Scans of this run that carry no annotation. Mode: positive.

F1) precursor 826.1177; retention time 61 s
<peaks>
#1 622.0287/100
#2 188.0707/27
#3 205.0970/14
#4 623.0314/13
</peaks>

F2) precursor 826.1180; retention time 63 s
<peaks>
#1 622.0286/100
#2 188.0716/31
#3 623.0329/21
#4 205.0971/21
#5 203.0505/8
</peaks>

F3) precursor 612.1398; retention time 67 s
<peaks>
#1 421.0775/100
#2 222.0477/36
#3 204.0363/34
#4 186.0260/24
#5 266.0367/21
#6 422.0801/17
#7 248.0264/16
#8 333.0980/15
#9 333.0621/11
#10 423.0739/9
#11 377.0861/9
#12 379.0688/9
#13 142.0177/5
#14 230.0165/5
#15 160.0290/4
#16 284.0467/4
</peaks>

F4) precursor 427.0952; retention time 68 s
<peaks>
#1 236.0332/100
#2 234.0372/23
#3 192.0442/18
#4 407.0906/10
#5 237.0339/8
#6 104.0521/6
#7 146.0611/6
#8 190.0527/4
</peaks>

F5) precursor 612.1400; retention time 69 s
<peaks>
#1 421.0770/100
#2 222.0470/41
#3 204.0366/35
#4 266.0369/25
#5 186.0261/22
#6 422.0800/17
#7 248.0257/17
#8 333.0991/15
#9 333.0619/10
#10 379.0689/10
#11 423.0781/8
#12 377.0873/8
#13 160.0273/7
#14 230.0175/6
#15 142.0166/5
</peaks>

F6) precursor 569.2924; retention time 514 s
<peaks>
#1 569.2928/100
#2 313.2723/35
#3 481.2780/23
#4 527.2783/16
#5 314.2793/12
#6 528.2776/9
#7 353.2609/9
#8 257.0266/9
#9 368.3516/7
#10 215.0190/6
</peaks>

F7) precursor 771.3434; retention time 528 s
<peaks>
#1 771.3372/100
#2 184.0742/39
#3 477.2816/35
#4 151.0010/25
#5 579.3096/25
#6 437.2886/17
#7 459.2721/16
#8 341.3058/14
#9 478.2874/13
#10 683.3239/13
#11 519.2896/12
#12 537.3049/11
#13 257.0251/11
#14 347.2862/9
#15 520.3033/7
#16 169.0115/5
#17 215.0205/5
</peaks>

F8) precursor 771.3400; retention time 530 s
<peaks>
#1 771.3431/100
#2 477.2808/22
#3 184.0730/21
#4 537.3022/19
#5 459.2735/19
#6 347.2921/18
#7 437.2915/15
#8 395.2791/15
#9 579.3193/14
#10 150.9997/14
#11 341.3027/12
#12 257.0276/11
#13 478.2881/11
#14 519.2900/10
#15 396.2873/8
#16 463.3109/7
#17 215.0166/7
#18 729.3376/6
#19 460.2739/6
#20 383.3183/6
#21 683.3297/6
#22 580.3133/6
</peaks>

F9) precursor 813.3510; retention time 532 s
<peaks>
#1 184.0735/100
#2 813.3521/72
#3 579.3133/71
#4 151.0006/53
#5 459.2719/40
#6 477.2827/39
#7 519.2937/30
#8 437.2903/27
#9 580.3177/21
#10 257.0269/17
#11 478.2871/15
#12 460.2769/14
#13 341.3071/13
#14 520.2932/12
#15 347.2930/11
#16 383.3161/9
#17 438.2933/7
#18 384.3182/7
#19 185.0747/6
#20 267.2674/6
#21 409.2918/5
#22 581.3214/5
</peaks>

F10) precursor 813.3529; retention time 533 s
<peaks>
#1 184.0739/100
#2 579.3167/26
#3 813.3485/24
#4 477.2828/21
#5 151.0000/20
#6 459.2726/19
#7 519.2914/14
#8 437.2898/9
#9 580.3188/8
#10 460.2740/7
#11 185.0747/7
#12 341.3058/6
#13 257.0293/6
#14 520.2970/4
#15 383.3150/4
#16 478.2790/4
</peaks>

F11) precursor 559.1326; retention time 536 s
<peaks>
#1 559.1298/100
#2 357.0670/12
#3 225.0500/9
#4 300.0617/8
#5 299.0605/8
#6 287.0038/6
#7 355.0669/5
#8 358.0673/5
#9 285.0117/5
#10 301.0620/5
#11 224.0680/5
#12 356.0801/4
#13 223.0598/4
#14 226.0619/4
</peaks>

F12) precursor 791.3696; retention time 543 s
<peaks>
#1 184.0731/100
#2 437.2888/46
#3 515.3218/40
#4 341.3059/39
#5 469.3156/25
#6 427.3072/22
#7 383.3178/22
#8 557.3315/21
#9 213.0419/18
#10 267.2696/18
#11 267.0145/16
#12 438.2906/14
#13 516.3271/12
#14 171.0289/12
#15 497.3115/11
#16 342.3112/11
#17 285.0233/9
#18 428.3102/9
#19 203.0551/9
#20 558.3317/9
#21 470.3182/9
#22 788.6126/8
</peaks>

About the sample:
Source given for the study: food fermentation metagenome
Acquired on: maXis
Study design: Untargeted metabolomics survey of fermented liquids, beverages and infant formulas from the Global FoodOmics project, extracted with ethanol. The runs cover many different food types with no treatment design; blanks and standard mixes are included.
Preparation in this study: Standard ethanol extraction; C18 reversed-phase UHPLC, Bruker maXis Impact QTOF, positive polarity LC-MS/MS.
Material: neocate Jr. Vanilla
Method: C18 RP-UHPLC, positive polarity, maXis Impact
Food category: Infant_formula_NFS
Extract: ethanol
Title: GFOP - Food - Plate18 fermentedLQ
Tags: Global FoodOmics, GFOP, food, fermented, liquid, beverage
